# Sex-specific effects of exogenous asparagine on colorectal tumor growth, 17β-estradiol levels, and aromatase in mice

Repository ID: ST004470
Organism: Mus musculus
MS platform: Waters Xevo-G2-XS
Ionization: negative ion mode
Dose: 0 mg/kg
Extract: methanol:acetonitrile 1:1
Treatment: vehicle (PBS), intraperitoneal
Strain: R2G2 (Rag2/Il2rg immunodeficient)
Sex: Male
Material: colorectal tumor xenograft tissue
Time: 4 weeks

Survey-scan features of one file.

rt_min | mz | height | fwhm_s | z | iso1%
2.07 | 287.074 | 1.4e3 | 7 | - | -
2.07 | 945.594 | 1.3e3 | 3 | - | -
2.08 | 940.624 | 5.3e3 | 6 | - | -
2.08 | 248.080 | 4.6e3 | 4 | 2 | 28
2.08 | 465.280 | 2.3e3 | 13 | - | -
2.08 | 950.604 | 1.9e3 | 11 | - | -
2.08 | 248.077 | 4.2e3 | 14 | - | -
2.08 | 944.603 | 1.4e3 | 3 | - | -
2.08 | 903.620 | 1.2e3 | 2 | - | -
2.09 | 253.215 | 2.5e3 | 21 | - | -
2.09 | 671.462 | 1.7e3 | 11 | - | -
2.09 | 837.583 | 1.5e3 | 2 | - | -
2.09 | 947.590 | 1.3e3 | 2 | - | -
2.09 | 241.071 | 1.2e3 | 10 | - | -
2.09 | 290.032 | 1.1e3 | 12 | - | -
2.09 | 730.565 | 3.5e3 | 11 | - | -
2.09 | 889.592 | 1.6e3 | 2 | - | -
2.09 | 1104.270 | 1.3e3 | 19 | - | -
2.09 | 497.165 | 1.2e3 | 12 | - | -
2.09 | 1092.271 | 1.1e3 | 29 | 1 | 51
2.09 | 783.607 | 9.3e2 | 2 | - | -
2.10 | 940.635 | 5.2e3 | 2 | - | -
2.10 | 890.641 | 2.1e3 | 4 | - | -
2.10 | 948.610 | 1.7e3 | 3 | - | -
2.10 | 280.232 | 1.3e3 | 7 | - | -
2.10 | 932.574 | 1.0e3 | 5 | - | -
2.10 | 736.492 | 1.8e3 | 3 | - | -
2.10 | 230.023 | 1.4e3 | 10 | - | -
2.10 | 327.232 | 1.0e3 | 4 | - | -
2.11 | 910.579 | 7.3e3 | 9 | 1 | 54
2.11 | 912.597 | 5.1e3 | 8 | 1 | 48
2.11 | 908.565 | 1.7e3 | 6 | - | -
2.11 | 951.615 | 1.2e3 | 8 | - | -
2.11 | 972.616 | 1.0e3 | 3 | - | -
2.11 | 849.593 | 2.6e3 | 4 | - | -
2.11 | 808.583 | 2.2e3 | 2 | - | -
2.11 | 116.930 | 1.1e3 | 12 | - | -
2.12 | 228.157 | 3.1e3 | 9 | - | -
2.12 | 781.571 | 2.3e3 | 3 | - | -
2.12 | 746.618 | 1.1e3 | 4 | - | -
2.12 | 908.576 | 1.6e3 | 3 | - | -
2.12 | 924.598 | 1.6e3 | 3 | - | -
2.12 | 734.529 | 1.1e3 | 6 | - | -
2.12 | 978.638 | 1.0e3 | 3 | - | -
2.12 | 975.608 | 9.9e2 | 4 | - | -
2.13 | 960.604 | 3.5e3 | 5 | - | -
2.13 | 913.592 | 2.5e3 | 7 | - | -
2.13 | 861.589 | 1.4e3 | 2 | - | -
2.13 | 874.610 | 4.5e3 | 18 | - | -
2.13 | 726.999 | 2.8e3 | 33 | - | -
2.13 | 823.574 | 1.8e3 | 17 | - | -
2.13 | 934.576 | 1.6e3 | 4 | - | -
2.13 | 915.624 | 1.5e3 | 2 | - | -
2.13 | 732.559 | 9.2e2 | 3 | - | -
2.14 | 789.540 | 5.0e3 | 4 | - | -
2.14 | 890.635 | 2.0e3 | 4 | - | -
2.14 | 948.587 | 1.5e3 | 2 | - | -
2.14 | 1105.287 | 1.1e3 | 2 | - | -
2.15 | 228.160 | 2.3e3 | 3 | - | -
2.15 | 893.587 | 1.4e3 | 3 | - | -
2.15 | 993.627 | 9.9e2 | 2 | - | -
2.16 | 795.555 | 6.0e3 | 3 | - | -
2.16 | 506.288 | 4.2e3 | 15 | - | -
2.16 | 906.629 | 1.4e3 | 4 | - | -
2.16 | 509.307 | 1.4e3 | 3 | - | -
2.16 | 932.568 | 9.0e2 | 2 | - | -
2.16 | 203.090 | 2.3e3 | 13 | - | -
2.16 | 263.031 | 1.1e3 | 5 | - | -
2.16 | 784.607 | 1.1e3 | 4 | - | -
2.17 | 808.593 | 2.4e3 | 3 | - | -
2.17 | 776.700 | 1.7e3 | 8 | - | -
2.17 | 884.567 | 2.8e3 | 5 | 1 | 81
2.17 | 282.251 | 2.0e3 | 13 | - | -
2.17 | 202.986 | 1.5e3 | 10 | - | -
2.17 | 974.611 | 1.1e3 | 3 | - | -
2.17 | 732.548 | 9.8e2 | 4 | - | -
2.17 | 905.596 | 9.0e2 | 3 | - | -
2.18 | 781.581 | 2.5e3 | 4 | - | -
2.18 | 217.002 | 2.5e3 | 17 | - | -
2.18 | 782.596 | 2.2e3 | 12 | - | -
2.18 | 900.603 | 2.1e3 | 4 | - | -
2.18 | 908.563 | 1.4e3 | 3 | - | -
2.18 | 945.584 | 1.1e3 | 6 | - | -
2.18 | 956.614 | 9.2e2 | 2 | - | -
2.18 | 995.610 | 9.1e2 | 5 | - | -
2.18 | 918.583 | 1.2e3 | 3 | - | -
2.18 | 830.747 | 1.1e3 | 7 | - | -
2.18 | 970.622 | 1.0e3 | 11 | - | -
2.18 | 972.629 | 9.9e2 | 5 | - | -
2.18 | 929.584 | 9.4e2 | 3 | - | -
2.19 | 922.594 | 1.6e3 | 6 | 1 | 81
2.19 | 280.235 | 1.2e3 | 12 | - | -
2.19 | 828.678 | 1.5e3 | 3 | - | -
2.19 | 977.614 | 9.1e2 | 4 | - | -
2.20 | 948.614 | 1.7e3 | 7 | - | -
2.20 | 863.605 | 1.3e3 | 3 | - | -
2.20 | 684.452 | 1.0e3 | 23 | 2 | 72
2.20 | 197.029 | 9.6e2 | 3 | - | -
2.20 | 994.618 | 9.1e2 | 13 | - | -
2.20 | 713.992 | 2.5e3 | 30 | - | -
2.20 | 921.587 | 1.3e3 | 3 | - | -
2.21 | 881.607 | 1.9e3 | 4 | - | -
2.21 | 757.585 | 1.8e3 | 7 | - | -
2.21 | 787.569 | 1.8e3 | 4 | - | -
2.21 | 737.994 | 1.1e3 | 13 | - | -
2.21 | 974.632 | 1.1e3 | 8 | - | -
2.21 | 931.591 | 1.0e3 | 3 | - | -
2.21 | 957.620 | 1.0e3 | 2 | - | -
2.21 | 973.617 | 1.0e3 | 6 | - | -
2.21 | 933.583 | 9.7e2 | 5 | - | -
2.21 | 953.615 | 9.6e2 | 3 | - | -
2.21 | 189.051 | 3.2e3 | 6 | - | -
2.21 | 886.609 | 2.3e3 | 3 | - | -
2.21 | 917.613 | 1.3e3 | 8 | - | -
2.21 | 944.615 | 1.2e3 | 4 | - | -
2.21 | 143.069 | 1.0e3 | 14 | - | -
2.22 | 772.636 | 1.4e3 | 3 | - | -
2.22 | 923.583 | 1.3e3 | 3 | - | -
2.22 | 687.478 | 1.2e3 | 9 | - | -
2.22 | 209.102 | 1.2e3 | 8 | - | -
2.22 | 156.011 | 9.6e2 | 33 | - | -
2.22 | 928.606 | 1.3e3 | 3 | - | -
2.22 | 287.112 | 1.1e3 | 5 | - | -
2.22 | 1105.287 | 9.3e2 | 2 | - | -
2.23 | 763.518 | 5.1e3 | 4 | - | -
2.23 | 201.075 | 2.3e3 | 13 | - | -
2.23 | 900.589 | 2.3e3 | 8 | - | -
2.23 | 902.591 | 2.1e3 | 5 | - | -
2.23 | 887.611 | 1.9e3 | 8 | - | -
2.23 | 248.580 | 1.5e3 | 6 | - | -
2.23 | 950.589 | 1.4e3 | 7 | - | -
2.23 | 934.593 | 1.2e3 | 4 | - | -
2.23 | 861.700 | 1.0e3 | 11 | - | -
2.23 | 556.274 | 9.9e2 | 6 | - | -
2.23 | 925.598 | 9.8e2 | 2 | - | -
2.23 | 978.605 | 9.7e2 | 3 | - | -
2.23 | 685.961 | 9.5e2 | 15 | - | -
2.23 | 929.587 | 9.4e2 | 4 | - | -
2.23 | 721.504 | 2.1e3 | 3 | - | -
2.23 | 946.612 | 1.6e3 | 4 | - | -
2.23 | 920.598 | 1.6e3 | 4 | 1 | 79
2.23 | 507.289 | 1.5e3 | 16 | - | -
2.23 | 981.611 | 1.2e3 | 8 | - | -
2.23 | 818.750 | 1.0e3 | 1 | - | -
2.23 | 197.032 | 9.8e2 | 4 | - | -
2.23 | 907.625 | 9.2e2 | 6 | - | -
2.23 | 700.984 | 9.0e2 | 37 | - | -
2.24 | 508.302 | 4.3e3 | 15 | - | -
2.24 | 224.023 | 4.0e3 | 14 | - | -
2.24 | 899.576 | 1.7e3 | 4 | - | -
2.24 | 965.617 | 1.4e3 | 2 | - | -
2.24 | 930.615 | 1.3e3 | 4 | - | -
2.24 | 263.034 | 1.3e3 | 7 | - | -
2.24 | 171.021 | 1.3e3 | 6 | - | -
2.24 | 954.616 | 1.1e3 | 3 | - | -
2.24 | 284.264 | 1.1e3 | 4 | - | -
2.24 | 212.223 | 1.0e3 | 13 | - | -
2.24 | 826.683 | 9.0e2 | 3 | - | -
2.24 | 248.080 | 4.2e3 | 2 | - | -
2.24 | 860.584 | 3.7e3 | 3 | 1 | 58
2.24 | 849.597 | 3.1e3 | 25 | - | -
2.24 | 365.254 | 1.4e3 | 31 | - | -
2.24 | 926.598 | 1.3e3 | 3 | - | -
2.24 | 220.038 | 1.2e3 | 7 | - | -
2.24 | 972.619 | 1.1e3 | 6 | - | -
2.24 | 931.585 | 9.5e2 | 4 | - | -
2.25 | 798.539 | 2.8e3 | 2 | 1 | 54
2.25 | 904.603 | 2.1e3 | 7 | - | -
2.25 | 737.503 | 2.1e3 | 3 | - | -
2.25 | 968.616 | 9.8e2 | 4 | - | -
2.26 | 918.603 | 1.4e3 | 5 | - | -
2.26 | 887.601 | 2.2e3 | 7 | - | -
2.26 | 216.999 | 1.8e3 | 3 | - | -
2.26 | 917.598 | 1.2e3 | 3 | - | -
2.26 | 980.599 | 1.2e3 | 5 | - | -
2.26 | 1004.604 | 9.0e2 | 4 | 1 | 81
2.27 | 257.077 | 5.8e3 | 7 | - | -
2.27 | 391.284 | 2.7e3 | 8 | - | -
2.27 | 863.601 | 2.1e3 | 3 | - | -
2.27 | 899.584 | 1.4e3 | 3 | - | -
2.27 | 907.609 | 1.2e3 | 3 | - | -
2.27 | 958.597 | 1.0e3 | 3 | - | -
2.27 | 945.599 | 9.8e2 | 8 | - | -
2.27 | 1009.645 | 8.9e2 | 12 | - | -
2.27 | 257.074 | 5.8e3 | 5 | - | -
2.27 | 877.579 | 4.7e3 | 4 | - | -
2.27 | 233.151 | 1.6e3 | 32 | - | -
2.27 | 327.231 | 1.3e3 | 9 | - | -
2.27 | 982.615 | 1.0e3 | 15 | - | -
2.27 | 988.631 | 1.0e3 | 4 | - | -
2.27 | 954.606 | 9.0e2 | 4 | - | -
2.28 | 892.603 | 6.6e3 | 6 | 1 | 53
2.28 | 888.580 | 2.6e3 | 5 | - | -
2.28 | 908.634 | 1.4e3 | 4 | - | -
2.28 | 965.632 | 1.1e3 | 4 | - | -
2.28 | 981.590 | 1.0e3 | 3 | - | -
2.28 | 1008.625 | 1.0e3 | 6 | - | -
2.28 | 890.588 | 3.6e3 | 8 | 1 | 56
2.28 | 896.599 | 2.8e3 | 9 | - | -
2.28 | 875.564 | 2.6e3 | 5 | - | -
2.28 | 885.584 | 2.4e3 | 6 | - | -
2.28 | 906.617 | 1.7e3 | 10 | - | -
2.28 | 462.297 | 1.2e3 | 17 | - | -
2.28 | 923.587 | 1.0e3 | 6 | - | -
2.29 | 746.790 | 2.8e3 | 2 | - | -
2.29 | 101.006 | 2.1e3 | 5 | - | -
2.29 | 761.532 | 2.0e3 | 5 | - | -
2.29 | 980.613 | 1.1e3 | 4 | - | -
2.29 | 882.615 | 5.6e3 | 6 | 1 | 53
2.29 | 480.273 | 1.8e3 | 15 | - | -
2.29 | 418.273 | 1.2e3 | 10 | - | -
2.29 | 750.824 | 9.3e2 | 3 | - | -
2.30 | 436.282 | 2.2e3 | 8 | 1 | 31
2.30 | 914.671 | 1.6e3 | 2 | - | -
2.30 | 722.788 | 7.4e3 | 3 | - | -
2.30 | 720.496 | 7.2e3 | 6 | 1 | 46
2.30 | 736.523 | 4.5e3 | 5 | 1 | 55
2.30 | 808.613 | 3.6e3 | 8 | - | -
2.30 | 909.581 | 1.2e3 | 9 | - | -
2.30 | 304.234 | 9.4e2 | 19 | - | -
2.31 | 871.624 | 4.4e3 | 5 | - | -
2.31 | 884.628 | 2.7e3 | 2 | - | -
2.31 | 904.611 | 1.4e3 | 4 | - | -
2.31 | 732.492 | 1.1e3 | 4 | - | -
2.31 | 708.495 | 1.1e3 | 9 | - | -
2.31 | 980.593 | 1.0e3 | 2 | - | -
2.31 | 737.989 | 9.4e2 | 4 | - | -
2.31 | 781.590 | 4.9e3 | 12 | - | -
2.31 | 914.679 | 1.6e3 | 3 | - | -
2.32 | 809.619 | 1.8e3 | 22 | - | -
2.32 | 872.625 | 7.9e3 | 4 | 1 | 41
2.32 | 555.271 | 5.5e3 | 7 | 1 | 28
2.32 | 782.602 | 5.4e3 | 19 | 1 | 46
2.32 | 871.612 | 5.2e3 | 6 | - | -
2.32 | 757.592 | 2.8e3 | 9 | - | -
2.32 | 694.482 | 1.1e3 | 5 | - | -
2.32 | 958.609 | 9.0e2 | 7 | - | -
2.32 | 1117.783 | 8.9e2 | 11 | 1 | 84
2.33 | 796.580 | 7.2e3 | 8 | 1 | 41
2.33 | 815.596 | 3.9e3 | 3 | - | -
2.33 | 233.154 | 1.3e3 | 3 | - | -
2.33 | 798.599 | 3.9e3 | 16 | 1 | 54
2.33 | 916.671 | 1.1e3 | 3 | - | -
2.33 | 938.619 | 1.0e3 | 3 | - | -
2.33 | 901.628 | 9.2e2 | 6 | - | -
2.34 | 955.673 | 9.5e2 | 4 | - | -
2.34 | 535.302 | 9.2e2 | 9 | - | -
2.34 | 760.545 | 4.9e3 | 7 | 1 | 46
2.34 | 830.884 | 2.1e3 | 3 | - | -
2.34 | 902.639 | 1.2e3 | 4 | - | -
2.35 | 697.477 | 2.4e3 | 6 | - | -
2.35 | 330.234 | 1.1e3 | 19 | - | -
2.35 | 159.101 | 4.4e3 | 11 | - | -
2.35 | 823.590 | 1.5e3 | 4 | - | -
2.35 | 1104.280 | 1.0e3 | 4 | 2 | 119
2.36 | 696.494 | 2.0e3 | 6 | - | -
2.36 | 737.492 | 1.9e3 | 5 | - | -
2.37 | 875.627 | 1.3e3 | 3 | - | -
2.37 | 887.581 | 1.5e3 | 3 | - | -
2.37 | 803.069 | 1.2e3 | 2 | - | -
2.37 | 759.575 | 9.7e2 | 6 | - | -
2.38 | 671.472 | 1.4e3 | 3 | - | -
2.38 | 805.084 | 1.4e3 | 3 | - | -
2.38 | 918.680 | 9.4e2 | 3 | - | -
2.38 | 818.881 | 1.6e3 | 3 | - | -
2.39 | 283.260 | 3.0e3 | 2 | - | -
2.39 | 916.660 | 1.3e3 | 4 | - | -
2.39 | 740.800 | 9.7e2 | 2 | - | -
2.39 | 883.544 | 1.2e3 | 4 | - | -
2.39 | 113.059 | 9.9e2 | 14 | - | -
2.40 | 776.828 | 1.9e3 | 3 | - | -
2.40 | 734.528 | 1.8e3 | 19 | - | -
2.40 | 884.573 | 1.6e3 | 3 | - | -
2.40 | 743.030 | 1.2e3 | 3 | - | -
2.40 | 777.658 | 1.1e3 | 8 | - | -
2.40 | 280.235 | 1.0e3 | 3 | - | -
2.41 | 436.278 | 9.4e2 | 7 | - | -
2.41 | 185.080 | 1.0e3 | 8 | - | -
2.42 | 714.778 | 1.5e3 | 3 | - | -
2.42 | 480.309 | 1.3e3 | 7 | - | -
2.42 | 508.274 | 1.2e3 | 6 | - | -
2.42 | 1103.264 | 9.9e2 | 10 | - | -
2.43 | 716.793 | 2.3e3 | 4 | - | -
2.43 | 873.605 | 1.4e3 | 2 | - | -
2.43 | 287.112 | 9.1e2 | 7 | - | -
2.43 | 982.605 | 9.1e2 | 3 | - | -
2.43 | 125.999 | 1.7e3 | 10 | - | -
2.43 | 929.570 | 1.3e3 | 4 | - | -
2.43 | 171.101 | 1.2e3 | 11 | - | -
2.43 | 646.476 | 1.1e3 | 6 | - | -
2.44 | 1103.767 | 1.0e3 | 24 | 2 | 122
2.44 | 917.615 | 1.0e3 | 4 | - | -
2.44 | 1077.250 | 9.7e2 | 5 | 2 | 96
2.45 | 808.604 | 3.5e3 | 9 | - | -
2.45 | 887.593 | 2.5e3 | 7 | - | -
2.45 | 224.020 | 1.9e3 | 4 | - | -
2.45 | 903.557 | 1.3e3 | 4 | - | -
2.45 | 1090.256 | 1.2e3 | 5 | 2 | 99
2.45 | 914.610 | 1.0e3 | 5 | - | -
2.45 | 915.600 | 9.7e2 | 8 | - | -
2.45 | 250.071 | 9.5e2 | 2 | - | -
2.45 | 736.509 | 6.8e3 | 4 | 1 | 56
2.45 | 781.571 | 4.1e3 | 7 | - | -
2.45 | 883.550 | 1.0e3 | 4 | - | -
2.45 | 982.616 | 9.2e2 | 5 | - | -
2.46 | 662.473 | 3.9e3 | 5 | 1 | 39
2.46 | 557.286 | 3.0e3 | 3 | 1 | 40
2.46 | 885.570 | 2.1e3 | 9 | - | -
2.46 | 559.299 | 2.1e3 | 3 | - | -
2.46 | 859.562 | 2.1e3 | 3 | - | -
2.46 | 481.258 | 1.2e3 | 5 | - | -
2.46 | 904.569 | 1.2e3 | 4 | - | -
2.46 | 880.587 | 1.1e3 | 2 | - | -
2.46 | 647.476 | 9.9e2 | 5 | - | -
2.46 | 913.612 | 9.3e2 | 4 | - | -
2.46 | 710.971 | 5.8e3 | 9 | - | -
2.46 | 675.513 | 4.2e3 | 9 | - | -
2.46 | 796.565 | 4.1e3 | 5 | - | -
2.46 | 848.602 | 3.8e3 | 7 | - | -
2.46 | 660.459 | 2.4e3 | 4 | 1 | 37
2.46 | 861.574 | 2.3e3 | 6 | - | -
2.46 | 890.589 | 1.6e3 | 1 | - | -
2.46 | 227.200 | 1.1e3 | 3 | - | -
2.46 | 1078.260 | 9.9e2 | 3 | 2 | 96
2.47 | 808.614 | 3.3e3 | 5 | - | -
2.47 | 892.593 | 2.7e3 | 5 | 1 | 51
2.47 | 872.570 | 2.4e3 | 3 | - | -
2.47 | 559.305 | 2.3e3 | 3 | 1 | 27
2.47 | 888.592 | 2.0e3 | 9 | - | -
2.47 | 862.565 | 1.7e3 | 3 | 1 | 66
2.47 | 282.251 | 1.6e3 | 10 | - | -
2.47 | 857.672 | 1.6e3 | 2 | - | -
2.47 | 114.055 | 1.6e3 | 9 | - | -
2.47 | 867.589 | 1.4e3 | 3 | - | -
2.47 | 919.609 | 1.3e3 | 2 | - | -
2.47 | 863.579 | 1.3e3 | 6 | - | -
2.47 | 891.603 | 1.3e3 | 5 | - | -
2.47 | 915.614 | 1.1e3 | 4 | - | -
2.47 | 931.587 | 1.0e3 | 6 | - | -
2.47 | 879.587 | 9.5e2 | 6 | - | -
2.47 | 923.599 | 9.1e2 | 1 | - | -
2.47 | 325.184 | 9.1e2 | 13 | - | -
2.47 | 1092.781 | 9.1e2 | 3 | - | -
2.48 | 533.286 | 4.3e3 | 3 | 1 | 32
2.48 | 876.623 | 1.9e3 | 8 | 1 | 72
2.48 | 537.318 | 1.9e3 | 3 | - | -
2.48 | 732.556 | 1.7e3 | 5 | - | -
2.48 | 737.992 | 1.7e3 | 9 | - | -
2.48 | 868.594 | 1.6e3 | 2 | - | -
2.48 | 233.151 | 1.3e3 | 5 | - | -
2.48 | 867.578 | 1.2e3 | 4 | - | -
2.48 | 481.252 | 1.2e3 | 3 | - | -
2.48 | 851.624 | 1.1e3 | 3 | - | -
2.48 | 897.565 | 9.9e2 | 9 | - | -
2.48 | 901.603 | 9.8e2 | 2 | - | -
2.48 | 710.468 | 6.6e3 | 9 | - | -
2.48 | 847.602 | 4.2e3 | 3 | - | -
2.48 | 697.463 | 3.9e3 | 8 | 2 | 80
2.48 | 283.263 | 3.9e3 | 5 | - | -
2.48 | 920.616 | 3.4e3 | 3 | 1 | 57
2.48 | 894.602 | 3.0e3 | 2 | 1 | 56
2.48 | 676.523 | 2.7e3 | 8 | 1 | 36
2.48 | 876.634 | 2.0e3 | 3 | - | -
2.48 | 874.613 | 2.0e3 | 2 | 1 | 87
2.48 | 884.559 | 1.9e3 | 3 | - | -
2.48 | 886.566 | 1.8e3 | 3 | - | -
2.48 | 201.023 | 1.8e3 | 5 | - | -
2.48 | 705.558 | 1.8e3 | 9 | - | -
2.48 | 812.535 | 1.6e3 | 3 | 1 | 49
2.48 | 738.998 | 1.5e3 | 8 | - | -
2.48 | 871.548 | 1.3e3 | 4 | - | -
2.48 | 645.448 | 1.3e3 | 7 | - | -
2.48 | 469.256 | 1.2e3 | 6 | - | -
2.48 | 211.096 | 1.1e3 | 8 | - | -
2.48 | 913.598 | 9.8e2 | 3 | - | -
2.48 | 187.009 | 9.0e2 | 6 | - | -
2.48 | 800.659 | 8.9e2 | 3 | - | -
2.49 | 723.977 | 7.6e3 | 9 | - | -
2.49 | 531.273 | 6.1e3 | 3 | 1 | 28
2.49 | 712.985 | 4.8e3 | 39 | - | -
2.49 | 731.573 | 3.8e3 | 11 | - | -
2.49 | 757.590 | 3.7e3 | 11 | 1 | 77
2.49 | 698.970 | 3.6e3 | 7 | 1 | 54
2.49 | 859.685 | 2.6e3 | 7 | - | -
2.49 | 810.635 | 2.6e3 | 9 | 1 | 58
2.49 | 726.998 | 2.6e3 | 18 | - | -
2.49 | 850.606 | 2.2e3 | 5 | - | -
2.49 | 823.588 | 2.1e3 | 7 | - | -
2.49 | 861.700 | 1.7e3 | 9 | - | -
2.49 | 206.080 | 1.4e3 | 10 | - | -
2.49 | 898.576 | 1.3e3 | 8 | - | -
2.49 | 910.590 | 1.3e3 | 3 | - | -
2.49 | 871.683 | 1.1e3 | 10 | - | -
2.49 | 872.680 | 9.8e2 | 2 | - | -
2.49 | 936.612 | 9.5e2 | 4 | - | -
2.49 | 215.073 | 9.4e2 | 11 | - | -
2.49 | 937.613 | 9.3e2 | 4 | - | -
2.49 | 909.592 | 9.0e2 | 3 | - | -
2.49 | 784.616 | 2.7e3 | 10 | 1 | 48
2.49 | 773.585 | 2.6e3 | 6 | - | -
